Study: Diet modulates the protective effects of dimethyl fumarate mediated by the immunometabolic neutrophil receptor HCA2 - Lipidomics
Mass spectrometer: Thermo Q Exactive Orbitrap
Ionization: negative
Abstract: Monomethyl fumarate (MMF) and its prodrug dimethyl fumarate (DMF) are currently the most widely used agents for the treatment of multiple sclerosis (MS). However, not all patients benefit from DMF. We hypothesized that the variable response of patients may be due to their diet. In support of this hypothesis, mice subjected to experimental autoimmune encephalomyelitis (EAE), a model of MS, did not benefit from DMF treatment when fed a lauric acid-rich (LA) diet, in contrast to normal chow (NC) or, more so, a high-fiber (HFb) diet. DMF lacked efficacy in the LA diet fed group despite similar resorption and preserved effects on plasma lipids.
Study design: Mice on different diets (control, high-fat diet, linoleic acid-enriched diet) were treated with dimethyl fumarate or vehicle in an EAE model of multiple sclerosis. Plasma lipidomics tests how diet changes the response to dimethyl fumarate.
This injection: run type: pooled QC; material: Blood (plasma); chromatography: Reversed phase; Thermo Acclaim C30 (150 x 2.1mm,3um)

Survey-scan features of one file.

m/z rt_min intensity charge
1116.5628 12.48 1.3e5 1
1050.5422 12.48 1.1e5 1
780.5954 12.48 1.1e5 1
2292.4932 12.48 9.9e4 1
1184.5511 12.48 9.7e4 1
1154.5803 12.48 9.5e4 1
1044.5799 12.48 7.8e4 1
1252.5386 12.48 5.9e4 1
1168.7528 12.48 5.6e4 2
1271.2358 12.48 5.4e4 -
2429.4659 12.48 5.3e4 1
1565.8703 12.48 4.0e4 -
1657.2263 12.48 3.9e4 -
1290.5542 12.48 3.4e4 1
1358.5434 12.48 3.3e4 -
1196.5498 12.51 3.5e5 1
846.5815 12.51 1.5e5 1
1464.8999 12.51 1.4e5 1
1332.5251 12.51 1.4e5 1
1400.5117 12.51 1.3e5 1
914.5689 12.51 1.3e5 -
982.5550 12.51 1.1e5 1
1118.5290 12.51 1.0e5 1
873.6021 12.51 9.5e4 1
1668.2212 12.51 9.4e4 1
1804.1921 12.51 9.2e4 1
1142.5781 12.51 7.8e4 1
938.6142 12.51 7.7e4 -
1077.5651 12.51 7.3e4 1
941.5912 12.51 7.3e4 -
1210.5662 12.51 7.2e4 1
1074.5907 12.51 7.1e4 -
1006.6019 12.51 7.0e4 -
2360.4818 12.51 5.5e4 1
1940.1679 12.51 5.4e4 1
1254.5027 12.51 5.3e4 1
1872.1796 12.51 5.3e4 1
916.5648 12.51 5.2e4 -
1213.5392 12.51 5.1e4 -
1278.5517 12.51 4.9e4 -
1339.2212 12.51 4.1e4 -
1180.5534 12.51 3.6e4 -
1861.1855 12.51 3.1e4 -
1264.5363 12.55 2.2e5 1
1070.5299 12.55 1.1e5 1
1138.5177 12.55 1.0e5 1
1736.2089 12.55 9.0e4 1
915.6065 12.55 8.6e4 1
1002.5413 12.55 7.3e4 1
1206.5040 12.55 7.2e4 1
1186.5164 12.55 6.9e4 -
1009.5785 12.55 6.7e4 1
1468.4999 12.55 6.5e4 1
1145.5530 12.55 5.7e4 1
1322.4908 12.55 5.0e4 1
1346.5412 12.55 4.1e4 -
856.6804 12.55 3.8e4 -
498.7863 12.55 3.6e4 -
352.8548 12.55 2.9e4 -
1274.4883 12.59 4.9e4 1
1536.4842 12.59 3.9e4 -
810.6057 12.64 6.4e4 1
578.8712 12.64 3.2e4 -
897.6359 12.66 2.7e5 1
769.6257 12.66 2.2e5 1
965.6229 12.66 1.7e5 1
501.4333 12.66 1.2e5 1
1033.6114 12.66 1.2e5 1
1277.8135 12.66 1.1e5 1
1101.5979 12.66 8.7e4 1
892.6467 12.66 8.1e4 1
1169.5868 12.66 5.1e4 1
2266.4760 12.66 4.8e4 1
1496.8859 12.66 4.3e4 1
885.9157 12.66 4.0e4 2
1237.5770 12.66 3.9e4 -
1580.8259 12.66 3.2e4 -
1672.8548 12.66 3.2e4 -
1632.9616 12.66 3.1e4 1
1512.8323 12.66 3.0e4 -
1658.8430 12.70 2.0e5 1
564.5381 12.70 1.3e5 1
906.6264 12.70 9.9e4 1
1455.3799 12.70 7.4e4 1
1536.8812 12.70 6.0e4 1
1523.3692 12.70 5.3e4 -
1557.3614 12.70 5.2e4 -
953.9055 12.70 4.9e4 2
1604.8709 12.70 4.8e4 1
1794.8214 12.70 4.5e4 1
627.5341 12.70 4.1e4 -
610.5441 12.72 1.5e5 1
1726.8267 12.72 8.4e4 1
919.9119 12.72 6.7e4 2
1488.8782 12.72 3.7e4 2
987.9000 12.72 3.5e4 -
1283.5073 12.72 3.2e4 -
942.5698 12.75 2.9e5 1
1010.5563 12.75 2.4e5 1
743.6093 12.75 1.7e5 1
